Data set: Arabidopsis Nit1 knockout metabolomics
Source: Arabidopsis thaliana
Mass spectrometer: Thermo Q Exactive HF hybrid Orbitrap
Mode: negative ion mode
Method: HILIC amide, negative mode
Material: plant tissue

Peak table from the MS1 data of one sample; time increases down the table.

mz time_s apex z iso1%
186.038 489 3.1e5 - -
326.073 489 3.0e5 - -
340.089 489 2.5e5 - -
332.084 489 2.7e5 - -
203.028 489 2.5e5 - -
138.970 490 3.0e6 - -
101.023 490 1.9e6 1 5
205.035 490 7.0e5 - -
286.057 490 4.9e5 - -
319.031 490 3.1e5 - -
243.062 490 7.6e5 - -
94.980 490 5.9e5 - -
132.986 491 5.9e5 - -
91.002 492 2.1e6 - -
217.992 492 6.9e5 - -
265.057 492 2.9e5 - -
245.030 492 8.6e5 1 9
210.007 493 3.5e6 1 6
132.066 493 3.2e6 1 5
124.006 493 2.0e6 - -
166.017 493 1.5e6 - -
231.099 493 1.5e6 1 10
344.041 494 5.1e5 - -
160.061 494 2.0e6 1 6
224.077 494 5.2e5 - -
204.051 494 3.9e5 - -
159.077 494 2.6e5 - -
188.056 494 1.2e6 1 7
300.073 494 7.0e5 1 16
256.083 494 5.2e5 - -
122.024 494 2.6e5 - -
227.937 494 2.5e5 - -
271.069 495 6.1e5 1 12
91.002 495 2.0e6 - -
110.984 495 8.3e5 - -
255.055 496 3.6e6 1 7
74.023 496 3.3e6 - -
207.051 496 3.1e6 1 8
163.060 496 2.7e6 1 7
89.023 496 2.3e6 1 3
71.013 496 2.3e6 - -
402.089 496 2.0e6 1 13
146.965 496 1.9e6 - -
187.941 496 1.9e6 - -
129.018 496 1.2e6 1 8
174.040 496 1.1e6 - -
101.023 496 1.0e6 - -
72.992 496 8.6e5 - -
163.024 496 7.0e5 - -
254.015 496 6.9e5 - -
105.018 496 5.8e5 - -
220.046 496 5.1e5 - -
291.047 496 4.9e5 - -
154.998 496 4.7e5 - -
103.003 496 4.4e5 - -
75.007 496 4.4e5 - -
117.018 496 4.3e5 - -
239.059 496 4.2e5 - -
229.937 496 4.0e5 - -
242.052 496 3.9e5 - -
339.094 496 3.5e5 - -
175.061 496 3.5e5 - -
144.029 496 3.1e5 - -
219.062 496 2.9e5 - -
193.071 496 2.9e5 - -
385.100 496 2.8e5 - -
132.593 496 2.5e5 - -
116.927 496 2.5e5 - -
312.095 496 1.9e6 - -
175.024 496 1.4e6 1 4
131.034 496 1.3e6 - -
237.044 496 8.5e5 - -
321.083 496 7.8e5 1 18
112.985 496 7.1e5 - -
376.110 496 5.7e5 - -
241.080 496 5.3e5 - -
374.094 496 5.1e5 - -
245.078 496 4.6e5 - -
375.091 496 4.3e5 - -
265.039 496 4.1e5 - -
248.922 496 3.9e5 - -
113.023 496 3.8e5 - -
236.089 496 3.4e5 - -
308.992 496 3.3e5 - -
131.159 496 3.0e5 - -
131.082 496 2.8e5 - -
258.071 496 2.8e5 - -
269.070 496 2.7e5 - -
158.045 496 2.6e5 - -
132.592 496 2.5e5 - -
195.051 496 2.5e5 - -
89.023 497 2.5e6 1 2
193.035 497 2.1e6 1 7
290.089 497 1.4e6 1 14
353.037 497 8.0e5 - -
335.026 497 5.1e5 - -
233.024 497 4.7e5 - -
384.079 497 3.4e5 - -
237.061 497 3.2e5 - -
307.068 497 2.7e5 - -
219.051 497 2.7e5 - -
88.039 497 2.6e5 - -
515.210 497 1.7e6 1 24
245.114 497 5.0e5 - -
220.065 497 2.8e5 - -
366.116 497 2.7e5 - -
453.102 498 2.0e6 1 12
533.136 498 1.3e6 1 20
607.175 498 4.4e5 - -
471.077 498 3.3e5 - -
521.173 498 1.9e6 1 20
379.083 498 1.1e6 - -
549.168 498 8.1e5 1 19
515.162 498 5.5e5 - -
431.104 498 3.9e5 - -
460.167 498 3.8e5 - -
577.163 498 3.6e5 - -
562.181 498 2.5e5 - -
477.149 499 1.4e6 1 17
281.088 499 7.5e5 - -
491.162 499 2.9e6 1 19
96.778 499 1.5e6 - -
89.023 499 1.0e6 - -
96.780 499 8.3e5 - -
101.026 499 7.5e5 - -
61.986 499 6.9e5 - -
85.277 499 5.1e5 - -
101.028 499 4.0e5 - -
623.205 499 3.6e5 - -
75.914 499 3.2e5 - -
311.099 499 1.1e6 - -
663.200 499 8.3e5 - -
232.931 499 6.6e5 - -
729.233 499 6.2e5 - -
505.178 499 4.8e5 - -
85.279 499 3.0e5 - -
160.061 500 1.9e6 1 9
502.178 500 9.1e5 - -
101.024 500 5.4e5 - -
588.156 501 7.2e5 1 25
345.083 501 1.0e6 1 16
192.069 501 4.9e5 - -
731.191 501 2.7e5 - -
226.039 502 6.0e5 1 9
101.023 503 7.0e5 - -
174.040 503 6.3e5 1 8
359.120 503 2.8e6 1 13
91.002 503 2.0e6 1 3
538.178 503 7.0e5 1 19
447.136 503 6.9e5 1 21
349.091 503 3.8e5 - -
523.189 503 3.3e5 1 29
531.205 504 1.1e6 1 21
503.210 504 6.8e5 1 23
479.162 504 5.9e5 1 17
274.066 504 6.4e5 - -
171.077 504 4.5e5 - -
105.018 504 3.8e5 - -
229.083 504 3.1e5 - -
257.076 504 2.8e5 - -
219.051 504 2.5e5 - -
252.084 505 4.7e5 - -
146.965 506 8.6e5 - -
164.038 506 5.8e5 - -
217.992 506 4.7e5 - -
203.103 506 8.1e5 - -
300.058 507 8.7e5 - -
587.161 507 8.4e5 - -
230.039 507 5.7e5 - -
247.094 507 4.0e5 - -
374.094 507 3.9e5 - -
190.072 507 3.7e5 - -
487.179 507 1.0e6 1 17
319.091 507 5.9e5 - -
419.131 507 3.9e5 - -
457.168 508 4.5e5 - -
491.094 508 4.0e5 - -
61.260 508 2.0e6 - -
237.044 508 1.2e6 - -
61.261 508 1.0e6 - -
459.184 508 7.0e5 - -
502.147 508 6.3e5 - -
152.995 508 5.3e5 - -
171.005 508 5.0e5 - -
233.030 508 4.6e5 - -
204.051 508 4.1e5 - -
194.049 508 4.0e5 - -
145.541 508 3.8e5 - -
154.998 508 3.5e5 - -
165.001 508 3.4e5 - -
148.032 508 3.3e5 - -
132.029 508 3.2e5 - -
135.029 508 3.4e6 - -
242.080 508 1.6e6 - -
78.958 508 7.5e5 - -
167.044 508 5.4e5 - -
109.040 509 2.1e6 - -
144.581 509 1.2e6 - -
125.035 509 1.2e6 - -
145.543 509 1.1e6 - -
